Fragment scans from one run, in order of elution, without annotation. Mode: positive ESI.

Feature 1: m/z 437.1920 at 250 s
| 105.0690 | 40 |
| 115.0810 | 40 |
| 133.0914 | 32 |
| 177.1099 | 27 |
| 191.9967 | 27 |
| 196.0804 | 29 |
| 211.1439 | 32 |
| 241.1504 | 30 |
| 270.9143 | 33 |
| 306.9189 | 28 |
| 314.2249 | 29 |
| 333.8560 | 32 |
| 342.8803 | 27 |
| 350.0003 | 32 |
| 350.9392 | 30 |
| 378.8359 | 38 |
| 380.1541 | 32 |
| 437.1985 | 100 |

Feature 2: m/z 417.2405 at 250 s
| 102.0725 | 60 |
| 119.0854 | 100 |
| 124.0766 | 52 |
| 133.0845 | 99 |
| 133.1029 | 49 |
| 146.0916 | 63 |
| 166.0907 | 53 |
| 177.1112 | 84 |
| 233.0660 | 78 |
| 254.9794 | 54 |
| 304.2712 | 51 |
| 307.1212 | 53 |
| 331.8878 | 68 |
| 345.4021 | 59 |
| 346.6720 | 71 |
| 351.3570 | 58 |
| 379.3397 | 53 |
| 407.8275 | 52 |

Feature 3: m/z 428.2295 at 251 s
| 123.1231 | 10 |
| 129.0902 | 9 |
| 144.0726 | 22 |
| 217.1321 | 11 |
| 218.1216 | 12 |
| 227.0680 | 11 |
| 259.1216 | 9 |
| 309.8902 | 9 |
| 347.8927 | 9 |
| 349.0668 | 10 |
| 356.8780 | 10 |
| 381.2187 | 9 |
| 382.4359 | 11 |
| 390.7949 | 11 |
| 396.0571 | 11 |
| 403.7266 | 9 |
| 425.2309 | 20 |
| 428.2308 | 100 |

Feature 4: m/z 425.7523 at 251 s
| 133.0872 | 94 |
| 155.0959 | 76 |
| 175.0317 | 76 |
| 177.1101 | 69 |
| 188.1044 | 100 |
| 222.1375 | 63 |
| 263.9366 | 92 |
| 265.2121 | 68 |
| 280.1948 | 68 |
| 315.1008 | 69 |
| 325.1677 | 76 |
| 355.8372 | 84 |
| 359.1337 | 66 |
| 360.9393 | 63 |
| 365.1786 | 71 |
| 372.8481 | 79 |
| 374.8954 | 92 |
| 376.3843 | 71 |

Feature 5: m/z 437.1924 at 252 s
| 124.0791 | 55 |
| 178.1128 | 36 |
| 200.1398 | 36 |
| 221.1331 | 42 |
| 223.1354 | 41 |
| 250.1342 | 36 |
| 254.1415 | 43 |
| 254.2113 | 39 |
| 268.8777 | 43 |
| 272.1185 | 45 |
| 291.1610 | 38 |
| 300.9376 | 36 |
| 308.2843 | 45 |
| 324.8485 | 44 |
| 354.8769 | 51 |
| 356.8857 | 45 |
| 393.3487 | 40 |
| 437.1976 | 100 |

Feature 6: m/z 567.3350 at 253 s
| 126.0556 | 15 |
| 230.0982 | 18 |
| 234.1554 | 15 |
| 249.1028 | 14 |
| 317.2420 | 12 |
| 323.1754 | 14 |
| 339.8215 | 20 |
| 353.1207 | 15 |
| 391.2122 | 14 |
| 403.9147 | 13 |
| 421.2121 | 12 |
| 450.8060 | 26 |
| 468.8928 | 16 |
| 476.4305 | 14 |
| 528.8060 | 14 |
| 564.3840 | 13 |
| 565.3239 | 28 |
| 567.3329 | 100 |

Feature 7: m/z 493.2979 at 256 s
| 188.1006 | 43 |
| 212.0559 | 45 |
| 229.0062 | 59 |
| 239.0964 | 43 |
| 244.8984 | 42 |
| 245.1290 | 90 |
| 270.1843 | 46 |
| 275.1864 | 57 |
| 304.8235 | 46 |
| 307.1037 | 49 |
| 315.2206 | 47 |
| 344.8438 | 46 |
| 368.8882 | 42 |
| 421.2440 | 44 |
| 438.1461 | 52 |
| 452.3152 | 43 |
| 455.2405 | 44 |
| 493.2985 | 100 |

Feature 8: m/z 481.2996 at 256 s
| 115.0896 | 51 |
| 116.0674 | 86 |
| 117.0731 | 58 |
| 167.0772 | 91 |
| 180.0969 | 54 |
| 212.0950 | 79 |
| 281.1581 | 53 |
| 292.0476 | 57 |
| 324.6901 | 52 |
| 327.1705 | 100 |
| 328.8780 | 54 |
| 375.9438 | 53 |
| 398.8699 | 61 |
| 405.2472 | 54 |
| 420.1255 | 66 |
| 430.9396 | 54 |
| 443.9225 | 59 |
| 479.2336 | 62 |

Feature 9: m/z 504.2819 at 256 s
| 116.0717 | 100 |
| 118.0939 | 55 |
| 245.0760 | 61 |
| 262.0191 | 70 |
| 279.1194 | 52 |
| 318.1674 | 56 |
| 335.1300 | 50 |
| 377.3924 | 50 |
| 387.1125 | 70 |
| 388.9003 | 54 |
| 391.2312 | 49 |
| 399.7170 | 61 |
| 410.8153 | 48 |
| 417.2463 | 58 |
| 462.4925 | 52 |
| 472.2456 | 51 |
| 480.2322 | 71 |
| 502.7624 | 73 |

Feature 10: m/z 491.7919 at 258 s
| 99.8817 | 46 |
| 144.0769 | 79 |
| 211.1413 | 59 |
| 232.1193 | 45 |
| 301.6837 | 43 |
| 327.2094 | 44 |
| 372.7251 | 48 |
| 375.2195 | 45 |
| 380.7372 | 48 |
| 383.7282 | 66 |
| 390.6768 | 44 |
| 399.6777 | 43 |
| 406.7347 | 45 |
| 435.7469 | 45 |
| 442.2515 | 46 |
| 446.7792 | 43 |
| 489.2906 | 50 |
| 491.7861 | 100 |

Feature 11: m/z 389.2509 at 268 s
| 119.0867 | 8 |
| 177.0836 | 8 |
| 206.1420 | 8 |
| 246.8555 | 9 |
| 250.9216 | 8 |
| 275.0679 | 8 |
| 281.9131 | 8 |
| 297.1687 | 9 |
| 300.8408 | 10 |
| 300.9513 | 9 |
| 303.1720 | 8 |
| 314.8606 | 8 |
| 314.9630 | 8 |
| 333.9218 | 9 |
| 345.1917 | 8 |
| 346.9171 | 8 |
| 374.3945 | 8 |
| 389.2497 | 100 |

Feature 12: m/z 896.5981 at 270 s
| 277.0879 | 50 |
| 294.9492 | 32 |
| 437.1968 | 30 |
| 618.3394 | 43 |
| 628.6863 | 26 |
| 637.3342 | 25 |
| 735.1556 | 29 |
| 775.2100 | 29 |
| 805.8066 | 35 |
| 814.2979 | 32 |
| 819.7023 | 37 |
| 826.9149 | 34 |
| 860.0110 | 37 |
| 879.7753 | 50 |
| 885.6353 | 48 |
| 890.3681 | 44 |
| 894.8714 | 100 |
| 896.5909 | 92 |

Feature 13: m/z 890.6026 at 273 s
| 182.0788 | 100 |
| 265.1566 | 74 |
| 621.0491 | 56 |
| 695.6697 | 87 |
| 735.6848 | 62 |
| 750.6317 | 66 |
| 778.6101 | 56 |
| 873.4637 | 64 |
| 878.0814 | 69 |
| 879.3557 | 89 |
| 883.3736 | 93 |
| 883.8588 | 85 |
| 885.5992 | 70 |
| 887.1042 | 59 |
| 887.6141 | 84 |
| 887.9047 | 92 |
| 888.0233 | 70 |
| 888.8123 | 93 |

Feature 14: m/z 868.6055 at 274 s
| 191.1071 | 42 |
| 193.0794 | 34 |
| 510.0451 | 42 |
| 548.1747 | 29 |
| 557.3555 | 32 |
| 667.7251 | 35 |
| 678.0143 | 26 |
| 695.8121 | 28 |
| 701.7415 | 30 |
| 706.2512 | 25 |
| 752.3892 | 38 |
| 790.4569 | 57 |
| 794.1151 | 30 |
| 809.6703 | 27 |
| 811.5800 | 49 |
| 860.9279 | 42 |
| 864.6168 | 60 |
| 865.3543 | 100 |

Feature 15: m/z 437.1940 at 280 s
| 124.1170 | 9 |
| 146.0656 | 10 |
| 166.0836 | 12 |
| 279.0526 | 11 |
| 291.0189 | 13 |
| 303.1275 | 14 |
| 306.8886 | 12 |
| 313.2002 | 9 |
| 315.9041 | 15 |
| 327.2138 | 11 |
| 343.0659 | 10 |
| 371.0142 | 10 |
| 384.6781 | 10 |
| 396.8863 | 9 |
| 408.2109 | 15 |
| 420.2412 | 10 |
| 435.2529 | 10 |
| 437.1950 | 100 |

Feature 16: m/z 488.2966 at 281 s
| 129.0928 | 9 |
| 177.1132 | 8 |
| 230.0986 | 7 |
| 238.1012 | 8 |
| 320.9401 | 9 |
| 321.1255 | 7 |
| 322.1071 | 8 |
| 342.2627 | 10 |
| 351.2501 | 9 |
| 355.9357 | 8 |
| 370.8915 | 7 |
| 375.1969 | 8 |
| 385.1819 | 7 |
| 385.8306 | 7 |
| 392.8342 | 8 |
| 413.2720 | 19 |
| 456.2619 | 10 |
| 488.2978 | 100 |

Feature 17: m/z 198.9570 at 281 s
| 96.9405 | 31 |
| 105.0042 | 26 |
| 105.0694 | 31 |
| 106.9959 | 28 |
| 115.0089 | 38 |
| 115.0537 | 43 |
| 122.9481 | 36 |
| 138.9580 | 42 |
| 139.9620 | 45 |
| 140.9601 | 35 |
| 156.9597 | 100 |
| 156.9742 | 73 |
| 158.9644 | 32 |
| 159.9672 | 28 |
| 168.9843 | 46 |
| 174.9743 | 35 |
| 176.9823 | 27 |
| 178.9722 | 25 |

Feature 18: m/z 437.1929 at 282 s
| 109.1015 | 9 |
| 133.0846 | 8 |
| 159.1019 | 8 |
| 178.1232 | 8 |
| 186.9941 | 9 |
| 204.9491 | 10 |
| 205.0888 | 8 |
| 205.1230 | 8 |
| 213.0367 | 9 |
| 236.1634 | 10 |
| 276.1183 | 8 |
| 287.1602 | 8 |
| 288.1662 | 8 |
| 306.8772 | 8 |
| 307.7285 | 11 |
| 392.8747 | 11 |
| 405.2232 | 8 |
| 437.1914 | 100 |

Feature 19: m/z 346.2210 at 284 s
| 102.0545 | 30 |
| 117.0818 | 27 |
| 122.1071 | 27 |
| 150.1391 | 26 |
| 164.0809 | 33 |
| 172.9315 | 28 |
| 174.0141 | 24 |
| 189.0054 | 30 |
| 190.0850 | 31 |
| 216.9326 | 25 |
| 230.1370 | 100 |
| 231.1377 | 43 |
| 239.1735 | 27 |
| 244.1237 | 31 |
| 252.9275 | 27 |
| 272.2067 | 30 |
| 286.2040 | 27 |
| 290.8925 | 28 |

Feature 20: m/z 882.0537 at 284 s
| 136.0723 | 56 |
| 165.0511 | 39 |
| 182.0828 | 38 |
| 185.0857 | 42 |
| 197.1270 | 39 |
| 273.1072 | 39 |
| 273.1467 | 38 |
| 378.2101 | 51 |
| 620.7523 | 48 |
| 671.3044 | 38 |
| 870.2971 | 38 |
| 875.8250 | 44 |
| 877.2805 | 71 |
| 877.5222 | 55 |
| 878.5676 | 44 |
| 878.8129 | 54 |
| 879.2859 | 40 |
| 882.0622 | 100 |

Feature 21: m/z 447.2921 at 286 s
| 104.0517 | 8 |
| 160.1130 | 7 |
| 189.1287 | 7 |
| 216.1743 | 7 |
| 218.9396 | 7 |
| 225.1169 | 9 |
| 233.0968 | 9 |
| 266.1661 | 8 |
| 287.1371 | 7 |
| 299.0830 | 8 |
| 304.1954 | 9 |
| 314.8714 | 7 |
| 357.0098 | 8 |
| 391.0745 | 7 |
| 403.1592 | 8 |
| 432.8223 | 9 |
| 445.2974 | 8 |
| 447.2926 | 100 |

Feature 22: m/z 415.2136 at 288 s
| 101.0626 | 19 |
| 103.0511 | 16 |
| 107.0820 | 21 |
| 119.0826 | 100 |
| 130.0462 | 16 |
| 135.0795 | 28 |
| 149.0194 | 19 |
| 156.1385 | 16 |
| 159.0794 | 18 |
| 199.1245 | 19 |
| 213.1675 | 17 |
| 216.0686 | 19 |
| 239.1642 | 21 |
| 251.0634 | 18 |
| 319.8775 | 21 |
| 336.3921 | 21 |
| 358.0706 | 17 |
| 373.2514 | 19 |

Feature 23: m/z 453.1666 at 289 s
| 119.0454 | 47 |
| 127.0182 | 42 |
| 130.9992 | 48 |
| 147.0966 | 49 |
| 156.0963 | 52 |
| 177.1048 | 54 |
| 188.9808 | 45 |
| 244.1580 | 56 |
| 259.9263 | 54 |
| 310.1180 | 48 |
| 321.1367 | 55 |
| 350.3582 | 45 |
| 357.6566 | 65 |
| 358.8659 | 67 |
| 376.8401 | 57 |
| 390.2560 | 57 |
| 414.4138 | 61 |
| 453.1711 | 100 |

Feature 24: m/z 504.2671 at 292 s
| 146.0895 | 23 |
| 169.0126 | 20 |
| 199.9936 | 23 |
| 228.9857 | 31 |
| 277.1666 | 24 |
| 287.8729 | 31 |
| 313.9787 | 28 |
| 323.0039 | 25 |
| 353.1284 | 20 |
| 371.8499 | 31 |
| 374.8303 | 25 |
| 381.0481 | 21 |
| 383.3944 | 20 |
| 386.8394 | 21 |
| 437.1954 | 32 |
| 482.5890 | 30 |
| 502.4467 | 33 |
| 504.2601 | 100 |

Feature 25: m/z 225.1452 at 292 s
| 97.0616 | 50 |
| 104.9592 | 42 |
| 114.9575 | 57 |
| 118.9696 | 59 |
| 119.0303 | 54 |
| 123.0813 | 42 |
| 134.9442 | 47 |
| 138.9586 | 74 |
| 139.0745 | 61 |
| 147.0099 | 48 |
| 149.1022 | 50 |
| 154.0049 | 53 |
| 156.9768 | 50 |
| 159.9620 | 42 |
| 174.9845 | 100 |
| 184.9700 | 42 |
| 185.1158 | 43 |
| 210.1277 | 47 |

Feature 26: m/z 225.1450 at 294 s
| 95.0816 | 49 |
| 101.9491 | 52 |
| 105.0673 | 55 |
| 114.0928 | 56 |
| 116.9786 | 40 |
| 120.9502 | 48 |
| 121.0671 | 40 |
| 138.9592 | 100 |
| 140.9810 | 41 |
| 141.0271 | 53 |
| 148.9460 | 87 |
| 156.9506 | 42 |
| 156.9781 | 50 |
| 167.9534 | 46 |
| 181.9504 | 50 |
| 185.9725 | 44 |
| 191.9919 | 56 |
| 216.9359 | 41 |

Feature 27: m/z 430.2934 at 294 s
| 107.0843 | 33 |
| 119.0845 | 90 |
| 132.9839 | 44 |
| 135.0822 | 100 |
| 163.1444 | 36 |
| 187.0598 | 30 |
| 211.1416 | 51 |
| 250.1848 | 39 |
| 289.1880 | 33 |
| 303.1204 | 36 |
| 324.8165 | 32 |
| 325.3835 | 33 |
| 342.9328 | 33 |
| 364.3657 | 37 |
| 377.0763 | 32 |
| 388.8502 | 31 |
| 396.8304 | 31 |
| 412.2860 | 32 |

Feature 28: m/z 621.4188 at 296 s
| 109.1017 | 50 |
| 184.0801 | 49 |
| 217.0736 | 42 |
| 250.1815 | 49 |
| 320.2411 | 44 |
| 330.1287 | 48 |
| 429.8091 | 42 |
| 437.1960 | 98 |
| 438.1996 | 44 |
| 439.2239 | 45 |
| 497.1517 | 45 |
| 502.2280 | 48 |
| 510.2842 | 46 |
| 511.0713 | 61 |
| 523.2646 | 43 |
| 524.8273 | 49 |
| 559.2092 | 41 |
| 621.4182 | 100 |

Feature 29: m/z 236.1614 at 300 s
| 95.0446 | 28 |
| 134.9394 | 100 |
| 138.9617 | 18 |
| 145.9017 | 21 |
| 147.0483 | 46 |
| 151.1284 | 49 |
| 158.1070 | 34 |
| 159.0544 | 13 |
| 161.0864 | 48 |
| 165.9678 | 39 |
| 174.8185 | 12 |
| 174.9948 | 48 |
| 175.0291 | 36 |
| 180.9127 | 39 |
| 208.1127 | 25 |
| 216.9385 | 48 |
| 218.9306 | 36 |

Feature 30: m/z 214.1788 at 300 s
| 90.9054 | 38 |
| 97.1026 | 28 |
| 98.9589 | 37 |
| 115.9711 | 44 |
| 119.0476 | 41 |
| 123.1121 | 43 |
| 128.9817 | 44 |
| 138.9453 | 62 |
| 141.9502 | 45 |
| 149.9563 | 60 |
| 157.9168 | 48 |
| 161.0460 | 49 |
| 179.0383 | 27 |
| 185.1021 | 38 |
| 190.9806 | 29 |
| 194.9063 | 100 |
| 198.0728 | 37 |
| 198.1204 | 39 |

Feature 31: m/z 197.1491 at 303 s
| 114.9679 | 41 |
| 120.9488 | 48 |
| 121.0230 | 37 |
| 122.9442 | 46 |
| 138.9471 | 72 |
| 139.9652 | 46 |
| 140.9559 | 21 |
| 152.9517 | 38 |
| 153.9897 | 40 |
| 154.1207 | 36 |
| 156.9697 | 44 |
| 158.9673 | 84 |
| 172.9183 | 47 |
| 174.9788 | 100 |
| 176.8955 | 38 |
| 176.9776 | 49 |
| 179.9875 | 46 |
| 194.9839 | 39 |

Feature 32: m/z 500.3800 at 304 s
| 117.0935 | 100 |
| 123.0413 | 40 |
| 125.0251 | 42 |
| 171.1094 | 46 |
| 173.0152 | 45 |
| 175.1395 | 88 |
| 189.0983 | 44 |
| 213.0396 | 51 |
| 253.0983 | 45 |
| 267.9252 | 40 |
| 298.1299 | 55 |
| 321.0924 | 42 |
| 386.1108 | 41 |
| 412.7176 | 49 |
| 421.2115 | 53 |
| 432.8920 | 43 |
| 471.7409 | 40 |
| 486.2720 | 46 |

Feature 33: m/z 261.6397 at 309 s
| 107.0841 | 78 |
| 118.9759 | 49 |
| 157.0876 | 53 |
| 161.9566 | 53 |
| 164.0759 | 47 |
| 179.1051 | 50 |
| 184.0988 | 56 |
| 188.0763 | 50 |
| 202.0788 | 51 |
| 202.1099 | 52 |
| 213.1247 | 100 |
| 222.1375 | 47 |
| 226.1128 | 53 |
| 235.1248 | 47 |
| 244.1305 | 85 |
| 245.1417 | 53 |
| 248.1204 | 46 |
| 260.1093 | 49 |

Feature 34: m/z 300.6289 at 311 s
| 107.0841 | 35 |
| 127.1124 | 46 |
| 137.0888 | 34 |
| 137.1307 | 43 |
| 142.1216 | 100 |
| 158.0544 | 41 |
| 165.0921 | 36 |
| 170.9950 | 39 |
| 200.0919 | 37 |
| 202.1505 | 38 |
| 205.1345 | 36 |
| 234.0640 | 46 |
| 244.1287 | 68 |
| 245.1105 | 48 |
| 259.1600 | 38 |
| 262.1064 | 35 |
| 275.0349 | 39 |
| 282.1003 | 41 |

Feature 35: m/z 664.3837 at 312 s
| 104.1044 | 10 |
| 267.0172 | 9 |
| 290.8145 | 8 |
| 369.8104 | 9 |
| 372.7903 | 9 |
| 399.1844 | 12 |
| 437.1889 | 100 |
| 438.1954 | 41 |
| 439.2131 | 16 |
| 467.2046 | 8 |
| 467.8802 | 8 |
| 471.9963 | 9 |
| 494.8595 | 9 |
| 513.7288 | 9 |
| 544.1980 | 9 |
| 550.8156 | 8 |
| 647.4944 | 8 |
| 662.3926 | 11 |

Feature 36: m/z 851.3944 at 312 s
| 213.1269 | 15 |
| 251.1739 | 13 |
| 390.1616 | 19 |
| 406.7755 | 21 |
| 437.1924 | 100 |
| 438.1978 | 40 |
| 439.1990 | 21 |
| 440.2070 | 16 |
| 470.9850 | 16 |
| 525.2372 | 19 |
| 598.9745 | 12 |
| 626.7820 | 18 |
| 668.7081 | 18 |
| 669.8975 | 16 |
| 716.8803 | 12 |
| 720.3857 | 15 |
| 724.6495 | 17 |
| 758.9350 | 14 |

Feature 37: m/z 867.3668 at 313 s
| 129.0471 | 14 |
| 207.1375 | 19 |
| 226.9478 | 19 |
| 250.1685 | 16 |
| 290.1427 | 14 |
| 355.2028 | 13 |
| 437.1918 | 19 |
| 453.1626 | 100 |
| 453.9719 | 16 |
| 454.1685 | 41 |
| 455.1716 | 43 |
| 456.1720 | 15 |
| 593.2791 | 12 |
| 643.1611 | 13 |
| 663.7555 | 15 |
| 718.3995 | 14 |
| 724.7080 | 15 |
| 864.9035 | 13 |

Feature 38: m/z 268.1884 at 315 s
| 95.0581 | 44 |
| 96.9967 | 46 |
| 98.9825 | 37 |
| 110.9763 | 52 |
| 117.0709 | 41 |
| 124.9895 | 41 |
| 136.0602 | 36 |
| 157.0775 | 46 |
| 165.1252 | 40 |
| 173.1225 | 42 |
| 183.0677 | 100 |
| 185.0721 | 38 |
| 187.1438 | 42 |
| 193.1070 | 41 |
| 219.0911 | 44 |
| 220.0834 | 41 |
| 223.1024 | 36 |
| 237.1064 | 37 |

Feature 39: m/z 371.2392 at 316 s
| 105.0691 | 63 |
| 105.0875 | 57 |
| 110.1142 | 55 |
| 135.0757 | 49 |
| 141.9928 | 52 |
| 145.0830 | 50 |
| 154.0169 | 51 |
| 183.0659 | 53 |
| 188.0215 | 57 |
| 189.0892 | 53 |
| 201.0744 | 59 |
| 231.0257 | 54 |
| 237.1462 | 53 |
| 242.0817 | 59 |
| 258.1835 | 63 |
| 313.0477 | 52 |
| 329.1886 | 52 |
| 371.2360 | 100 |

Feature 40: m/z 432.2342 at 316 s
| 107.0848 | 53 |
| 111.0413 | 23 |
| 119.0851 | 100 |
| 120.0864 | 30 |
| 128.9816 | 28 |
| 129.0539 | 24 |
| 135.0810 | 98 |
| 143.1025 | 22 |
| 159.0718 | 26 |
| 188.9779 | 21 |
| 191.2364 | 22 |
| 249.1119 | 25 |
| 251.1825 | 22 |
| 260.1155 | 23 |
| 266.2144 | 25 |
| 289.1299 | 23 |
| 381.0823 | 23 |
| 391.0346 | 25 |

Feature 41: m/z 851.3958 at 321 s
| 219.0896 | 9 |
| 234.1917 | 9 |
| 363.0934 | 9 |
| 431.3035 | 9 |
| 435.2724 | 9 |
| 437.1901 | 100 |
| 437.8506 | 7 |
| 438.1936 | 28 |
| 438.2337 | 9 |
| 439.1992 | 19 |
| 530.2986 | 8 |
| 554.1276 | 10 |
| 595.6132 | 8 |
| 621.5012 | 10 |
| 624.7405 | 8 |
| 660.9537 | 9 |
| 690.6924 | 7 |
| 780.7784 | 8 |

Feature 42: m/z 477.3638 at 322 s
| 129.0675 | 12 |
| 133.0823 | 13 |
| 217.1202 | 11 |
| 235.1369 | 16 |
| 249.0963 | 12 |
| 250.1781 | 100 |
| 286.1393 | 12 |
| 308.0813 | 13 |
| 324.9019 | 12 |
| 346.8687 | 12 |
| 355.2516 | 14 |
| 355.6606 | 14 |
| 365.3610 | 15 |
| 385.1417 | 11 |
| 392.8590 | 15 |
| 417.2669 | 11 |
| 418.6584 | 12 |
| 475.2877 | 16 |

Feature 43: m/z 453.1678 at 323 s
| 112.0377 | 82 |
| 161.0940 | 86 |
| 174.0115 | 79 |
| 175.1476 | 84 |
| 208.0237 | 79 |
| 218.1039 | 88 |
| 247.9292 | 82 |
| 250.1717 | 82 |
| 251.1203 | 81 |
| 267.1669 | 79 |
| 286.9177 | 84 |
| 299.9163 | 100 |
| 335.4001 | 81 |
| 352.4065 | 93 |
| 360.2585 | 88 |
| 361.3057 | 82 |
| 371.8571 | 82 |
| 451.2348 | 98 |

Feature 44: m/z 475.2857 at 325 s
| 125.0586 | 14 |
| 184.0826 | 16 |
| 202.0901 | 13 |
| 227.0979 | 13 |
| 245.0763 | 13 |
| 245.1168 | 12 |
| 249.1404 | 12 |
| 249.1686 | 13 |
| 250.1732 | 100 |
| 251.1140 | 13 |
| 253.1175 | 13 |
| 274.0093 | 12 |
| 303.9348 | 16 |
| 313.1360 | 15 |
| 348.9254 | 12 |
| 371.3622 | 19 |
| 380.2278 | 13 |
| 472.3078 | 14 |

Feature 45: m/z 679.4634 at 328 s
| 138.0577 | 34 |
| 209.0759 | 29 |
| 215.1221 | 28 |
| 263.1485 | 26 |
| 264.9855 | 28 |
| 292.0320 | 28 |
| 397.2466 | 32 |
| 409.1800 | 28 |
| 421.6658 | 36 |
| 437.1895 | 97 |
| 438.1977 | 68 |
| 438.7221 | 30 |
| 439.1975 | 27 |
| 475.0979 | 40 |
| 539.2744 | 30 |
| 556.8538 | 37 |
| 677.3937 | 29 |
| 679.4590 | 100 |

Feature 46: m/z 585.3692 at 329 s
| 104.1072 | 24 |
| 112.0442 | 26 |
| 133.0848 | 19 |
| 159.1173 | 21 |
| 177.1129 | 38 |
| 184.0698 | 100 |
| 186.0186 | 21 |
| 199.0658 | 20 |
| 249.0549 | 28 |
| 251.0007 | 25 |
| 261.0734 | 20 |
| 274.9460 | 21 |
| 423.3018 | 46 |
| 436.4281 | 27 |
| 437.1727 | 29 |
| 498.3284 | 21 |
| 539.1912 | 18 |
| 583.3624 | 19 |

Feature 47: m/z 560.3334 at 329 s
| 102.0676 | 28 |
| 104.1040 | 55 |
| 135.1153 | 28 |
| 137.0633 | 20 |
| 184.0714 | 100 |
| 194.9509 | 31 |
| 231.0927 | 21 |
| 252.9975 | 20 |
| 254.1035 | 30 |
| 265.1411 | 23 |
| 311.2619 | 21 |
| 349.1340 | 27 |
| 370.8718 | 21 |
| 412.3344 | 23 |
| 437.2029 | 23 |
| 449.0921 | 28 |
| 557.0980 | 22 |
| 560.3300 | 39 |

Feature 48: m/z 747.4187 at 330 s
| 127.0407 | 25 |
| 175.0345 | 21 |
| 221.0799 | 22 |
| 335.2217 | 23 |
| 363.2683 | 21 |
| 423.3080 | 100 |
| 423.3472 | 35 |
| 424.3196 | 33 |
| 437.1963 | 21 |
| 437.2350 | 26 |
| 438.2011 | 45 |
| 516.2088 | 25 |
| 526.4197 | 21 |
| 530.0288 | 22 |
| 558.7291 | 22 |
| 599.3989 | 21 |
| 611.6771 | 23 |
| 626.3790 | 23 |

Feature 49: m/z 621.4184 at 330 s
| 123.0790 | 14 |
| 203.1101 | 15 |
| 274.0952 | 16 |
| 297.1448 | 14 |
| 341.2099 | 15 |
| 363.0938 | 18 |
| 402.1889 | 16 |
| 429.8668 | 15 |
| 437.1917 | 74 |
| 438.2040 | 16 |
| 459.2333 | 14 |
| 486.9665 | 18 |
| 487.2608 | 15 |
| 489.1984 | 14 |
| 493.3115 | 21 |
| 510.7248 | 15 |
| 612.1497 | 15 |
| 621.4212 | 100 |

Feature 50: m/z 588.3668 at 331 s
| 184.0704 | 100 |
| 189.0767 | 21 |
| 241.1910 | 21 |
| 298.1406 | 21 |
| 329.8503 | 23 |
| 332.2693 | 20 |
| 348.1677 | 20 |
| 348.2197 | 21 |
| 349.1451 | 22 |
| 349.2753 | 23 |
| 353.0497 | 20 |
| 389.2543 | 21 |
| 423.3112 | 21 |
| 424.3155 | 23 |
| 430.3250 | 23 |
| 522.8093 | 20 |
| 526.3101 | 22 |
| 588.3615 | 21 |

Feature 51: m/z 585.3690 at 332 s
| 164.0683 | 55 |
| 167.0466 | 38 |
| 184.0711 | 100 |
| 185.0796 | 45 |
| 226.9631 | 48 |
| 231.1712 | 40 |
| 249.0515 | 63 |
| 323.2505 | 38 |
| 331.2608 | 76 |
| 332.2608 | 89 |
| 334.2603 | 41 |
| 341.1803 | 42 |
| 347.1804 | 39 |
| 405.2968 | 40 |
| 408.7611 | 40 |
| 437.1859 | 83 |
| 454.7148 | 38 |
| 539.1955 | 39 |

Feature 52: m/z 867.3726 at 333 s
| 236.0781 | 4 |
| 260.7936 | 4 |
| 265.3193 | 5 |
| 351.1467 | 5 |
| 422.3035 | 5 |
| 437.1897 | 6 |
| 440.8173 | 4 |
| 453.1667 | 100 |
| 454.1729 | 46 |
| 454.2208 | 9 |
| 455.0928 | 6 |
| 455.1665 | 13 |
| 456.1759 | 5 |
| 456.5460 | 4 |
| 526.9953 | 4 |
| 674.3305 | 4 |
| 761.0956 | 5 |
| 775.2723 | 6 |

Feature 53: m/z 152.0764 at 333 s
| 55.0079 | 41 |
| 56.9631 | 32 |
| 87.0218 | 29 |
| 97.9912 | 44 |
| 105.0305 | 42 |
| 107.0677 | 29 |
| 110.0100 | 45 |
| 114.0383 | 45 |
| 116.9305 | 100 |
| 117.0238 | 30 |
| 125.1055 | 28 |
| 128.0194 | 41 |
| 129.0609 | 59 |
| 130.9763 | 31 |
| 134.9408 | 48 |
| 134.9603 | 48 |
| 136.0260 | 40 |
| 139.0228 | 46 |

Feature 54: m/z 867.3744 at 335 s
| 117.0904 | 4 |
| 135.0041 | 5 |
| 293.1678 | 5 |
| 305.1504 | 4 |
| 307.1493 | 5 |
| 337.1299 | 4 |
| 343.1718 | 7 |
| 377.1955 | 5 |
| 394.3911 | 5 |
| 443.4156 | 4 |
| 453.1669 | 100 |
| 454.1719 | 28 |
| 455.1661 | 19 |
| 468.8967 | 4 |
| 566.8116 | 5 |
| 584.4120 | 6 |
| 630.9193 | 5 |
| 674.4744 | 5 |

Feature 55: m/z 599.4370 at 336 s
| 104.1094 | 36 |
| 117.0911 | 100 |
| 127.0361 | 36 |
| 149.1312 | 36 |
| 160.0977 | 36 |
| 184.0671 | 36 |
| 189.1650 | 43 |
| 217.0814 | 35 |
| 350.2278 | 36 |
| 362.9190 | 53 |
| 417.2507 | 37 |
| 417.9177 | 36 |
| 419.2615 | 40 |
| 423.3157 | 63 |
| 437.1943 | 43 |
| 445.1692 | 42 |
| 537.2743 | 38 |
| 568.8463 | 37 |

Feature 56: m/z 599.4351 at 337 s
| 99.0829 | 39 |
| 117.0912 | 96 |
| 155.0116 | 35 |
| 175.1312 | 100 |
| 179.1395 | 33 |
| 186.2275 | 42 |
| 233.1878 | 38 |
| 269.9033 | 33 |
| 271.1079 | 35 |
| 293.2021 | 36 |
| 345.1030 | 42 |
| 423.3055 | 48 |
| 423.3427 | 35 |
| 424.3056 | 34 |
| 437.1948 | 54 |
| 465.1549 | 34 |
| 474.7374 | 35 |
| 493.4703 | 44 |

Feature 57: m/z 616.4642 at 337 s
| 104.1064 | 27 |
| 107.9736 | 31 |
| 117.0889 | 69 |
| 119.0845 | 33 |
| 133.9862 | 27 |
| 175.1350 | 27 |
| 176.1262 | 23 |
| 221.1419 | 23 |
| 271.1898 | 25 |
| 301.1343 | 24 |
| 314.8394 | 26 |
| 331.1309 | 23 |
| 349.2973 | 24 |
| 422.3195 | 25 |
| 437.1888 | 100 |
| 457.2391 | 25 |
| 493.2891 | 30 |
| 583.2629 | 23 |

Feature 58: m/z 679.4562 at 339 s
| 199.0962 | 27 |
| 239.1578 | 23 |
| 277.1476 | 36 |
| 304.1079 | 22 |
| 314.0731 | 20 |
| 315.1639 | 20 |
| 338.1242 | 22 |
| 353.0825 | 21 |
| 404.8184 | 22 |
| 418.5155 | 25 |
| 421.1172 | 22 |
| 437.1943 | 100 |
| 438.1990 | 49 |
| 439.2006 | 31 |
| 444.9839 | 21 |
| 455.1596 | 22 |
| 513.1869 | 24 |
| 679.4584 | 73 |

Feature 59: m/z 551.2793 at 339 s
| 121.0996 | 72 |
| 130.0492 | 77 |
| 134.0828 | 43 |
| 136.1209 | 45 |
| 159.1144 | 44 |
| 171.1197 | 43 |
| 173.1014 | 50 |
| 217.0759 | 65 |
| 217.1141 | 51 |
| 237.0081 | 53 |
| 249.0506 | 61 |
| 323.2642 | 46 |
| 407.9962 | 46 |
| 432.7965 | 50 |
| 437.1860 | 65 |
| 438.1959 | 50 |
| 520.3263 | 49 |
| 549.3071 | 100 |

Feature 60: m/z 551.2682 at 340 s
| 98.9766 | 52 |
| 119.0822 | 51 |
| 171.0703 | 48 |
| 195.1062 | 54 |
| 249.0485 | 87 |
| 275.1303 | 52 |
| 325.2372 | 47 |
| 351.4018 | 49 |
| 355.0826 | 53 |
| 363.1501 | 51 |
| 388.3000 | 65 |
| 395.9101 | 52 |
| 401.1189 | 56 |
| 437.1853 | 100 |
| 438.9630 | 51 |
| 440.2149 | 58 |
| 442.6738 | 53 |
| 443.3147 | 51 |

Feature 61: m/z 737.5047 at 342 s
| 107.9673 | 13 |
| 237.1062 | 13 |
| 321.1564 | 11 |
| 321.2727 | 13 |
| 322.2809 | 12 |
| 325.1636 | 11 |
| 325.2282 | 12 |
| 405.2029 | 12 |
| 419.9989 | 12 |
| 435.7995 | 12 |
| 437.1929 | 100 |
| 437.7312 | 11 |
| 453.1609 | 23 |
| 534.0860 | 11 |
| 584.7050 | 11 |
| 603.2484 | 11 |
| 621.3865 | 14 |
| 695.4283 | 13 |

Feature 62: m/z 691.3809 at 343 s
| 193.0489 | 14 |
| 221.1091 | 14 |
| 227.0587 | 13 |
| 259.0572 | 16 |
| 265.1632 | 13 |
| 282.1702 | 12 |
| 311.1981 | 12 |
| 321.1886 | 12 |
| 356.0884 | 15 |
| 403.2224 | 15 |
| 437.1900 | 100 |
| 438.1924 | 57 |
| 439.2133 | 13 |
| 453.1648 | 16 |
| 575.0002 | 13 |
| 605.0635 | 13 |
| 612.7693 | 13 |
| 688.9147 | 16 |

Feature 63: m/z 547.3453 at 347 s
| 133.1008 | 41 |
| 136.0678 | 29 |
| 144.0685 | 32 |
| 198.0589 | 34 |
| 233.1090 | 37 |
| 264.1340 | 37 |
| 290.1363 | 28 |
| 315.1505 | 29 |
| 319.0810 | 31 |
| 329.1385 | 29 |
| 361.1281 | 33 |
| 384.9703 | 34 |
| 400.0521 | 34 |
| 437.1915 | 100 |
| 438.2008 | 40 |
| 443.2484 | 31 |
| 545.2018 | 29 |
| 547.3430 | 51 |

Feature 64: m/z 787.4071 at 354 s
| 362.2411 | 25 |
| 378.2211 | 26 |
| 393.1832 | 31 |
| 424.2979 | 27 |
| 437.1941 | 41 |
| 438.1974 | 28 |
| 453.1589 | 30 |
| 520.0781 | 25 |
| 561.2916 | 42 |
| 608.2661 | 30 |
| 653.8667 | 25 |
| 662.2654 | 31 |
| 715.6881 | 35 |
| 719.0518 | 27 |
| 763.1673 | 25 |
| 769.4016 | 32 |
| 771.4259 | 29 |
| 787.4018 | 100 |

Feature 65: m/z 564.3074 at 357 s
| 95.0871 | 19 |
| 104.1090 | 22 |
| 117.0730 | 21 |
| 121.1127 | 19 |
| 146.9813 | 100 |
| 173.0752 | 21 |
| 175.0392 | 19 |
| 190.0051 | 20 |
| 224.9998 | 25 |
| 236.0897 | 23 |
| 240.2670 | 21 |
| 253.9093 | 23 |
| 306.1137 | 20 |
| 320.8959 | 30 |
| 359.2554 | 50 |
| 381.2350 | 29 |
| 426.8503 | 20 |
| 505.2256 | 60 |

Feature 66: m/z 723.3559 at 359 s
| 136.0211 | 15 |
| 231.0892 | 13 |
| 264.1271 | 16 |
| 279.0330 | 13 |
| 307.1386 | 16 |
| 340.3165 | 15 |
| 361.9563 | 14 |
| 366.2020 | 15 |
| 437.1917 | 100 |
| 438.1962 | 42 |
| 441.1884 | 14 |
| 453.1655 | 32 |
| 465.2746 | 18 |
| 522.2305 | 13 |
| 572.9165 | 14 |
| 627.0953 | 16 |
| 720.9781 | 13 |
| 723.3516 | 73 |

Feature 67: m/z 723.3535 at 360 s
| 97.0242 | 6 |
| 213.1096 | 5 |
| 267.1117 | 6 |
| 305.2514 | 6 |
| 306.0726 | 7 |
| 308.1898 | 7 |
| 309.1304 | 7 |
| 403.0870 | 5 |
| 436.7065 | 6 |
| 437.1928 | 100 |
| 438.1915 | 14 |
| 439.1888 | 7 |
| 453.1513 | 7 |
| 454.1667 | 6 |
| 580.2819 | 5 |
| 589.0599 | 6 |
| 671.2636 | 6 |
| 723.3544 | 22 |

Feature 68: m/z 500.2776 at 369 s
| 98.9865 | 48 |
| 105.0671 | 35 |
| 122.0565 | 37 |
| 123.1165 | 36 |
| 140.0642 | 41 |
| 147.1110 | 62 |
| 161.1319 | 40 |
| 184.0810 | 42 |
| 254.1381 | 37 |
| 270.1485 | 36 |
| 284.1632 | 35 |
| 289.1571 | 41 |
| 323.9771 | 36 |
| 341.1765 | 53 |
| 344.0832 | 33 |
| 350.0528 | 42 |
| 359.2529 | 100 |
| 360.2497 | 35 |

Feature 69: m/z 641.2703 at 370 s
| 104.1088 | 55 |
| 184.0722 | 71 |
| 228.9552 | 57 |
| 240.1009 | 57 |
| 262.0870 | 54 |
| 262.8738 | 54 |
| 283.0155 | 81 |
| 300.9995 | 64 |
| 337.1592 | 63 |
| 351.2304 | 57 |
| 372.1680 | 100 |
| 409.2123 | 58 |
| 437.1967 | 57 |
| 447.0946 | 69 |
| 462.7241 | 57 |
| 573.2249 | 75 |
| 621.4021 | 57 |
| 641.2652 | 66 |

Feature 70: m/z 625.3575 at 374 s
| 104.1056 | 26 |
| 129.0924 | 12 |
| 131.0832 | 10 |
| 202.0136 | 10 |
| 275.0428 | 16 |
| 278.1562 | 10 |
| 293.0544 | 16 |
| 341.1804 | 17 |
| 399.2473 | 19 |
| 400.2837 | 11 |
| 505.2418 | 23 |
| 524.2417 | 13 |
| 561.3004 | 13 |
| 580.2719 | 20 |
| 607.3463 | 37 |
| 608.3499 | 24 |
| 609.3457 | 11 |
| 625.3574 | 100 |

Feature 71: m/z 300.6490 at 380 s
| 111.0833 | 64 |
| 111.1105 | 53 |
| 119.0850 | 57 |
| 121.1040 | 64 |
| 123.1142 | 53 |
| 159.0191 | 59 |
| 165.1201 | 58 |
| 165.1610 | 65 |
| 184.0690 | 95 |
| 189.0463 | 64 |
| 199.0458 | 64 |
| 199.8975 | 64 |
| 210.9734 | 90 |
| 240.1001 | 57 |
| 240.1262 | 58 |
| 247.1274 | 88 |
| 259.2802 | 62 |
| 298.3450 | 100 |

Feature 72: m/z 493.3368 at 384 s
| 56.9000 | 6 |
| 124.9944 | 5 |
| 125.0098 | 7 |
| 147.0291 | 6 |
| 184.0719 | 100 |
| 187.1387 | 5 |
| 219.1017 | 5 |
| 225.1148 | 6 |
| 239.2368 | 24 |
| 247.0934 | 6 |
| 275.2728 | 5 |
| 278.0967 | 6 |
| 313.2727 | 10 |
| 344.0725 | 5 |
| 346.1763 | 5 |
| 354.3598 | 6 |
| 463.6713 | 6 |
| 491.2995 | 9 |

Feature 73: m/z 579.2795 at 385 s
| 104.1084 | 21 |
| 133.0892 | 26 |
| 166.0653 | 23 |
| 230.9902 | 22 |
| 232.0404 | 22 |
| 242.2821 | 48 |
| 299.1653 | 23 |
| 301.1377 | 27 |
| 309.1898 | 20 |
| 319.1341 | 24 |
| 339.1795 | 20 |
| 341.0418 | 34 |
| 353.2632 | 100 |
| 387.1991 | 24 |
| 389.1872 | 20 |
| 403.7105 | 24 |
| 419.1596 | 21 |
| 465.5283 | 22 |

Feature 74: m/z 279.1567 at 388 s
| 105.0741 | 25 |
| 113.9905 | 25 |
| 133.0331 | 35 |
| 133.0662 | 50 |
| 145.9689 | 24 |
| 149.0231 | 99 |
| 150.0269 | 24 |
| 150.0878 | 69 |
| 155.0858 | 25 |
| 158.9739 | 25 |
| 163.0379 | 29 |
| 170.9948 | 23 |
| 173.9064 | 24 |
| 176.1049 | 23 |
| 194.0318 | 24 |
| 196.1250 | 23 |
| 224.1311 | 100 |
| 251.0664 | 24 |

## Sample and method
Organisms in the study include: Acropora, Porites
Mass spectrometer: maXis
Transect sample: E
Method: maXis qTOF positive mode
Material: coral or algae tissue disc
Extract: 70% methanol
Setting: Millennium island
Title: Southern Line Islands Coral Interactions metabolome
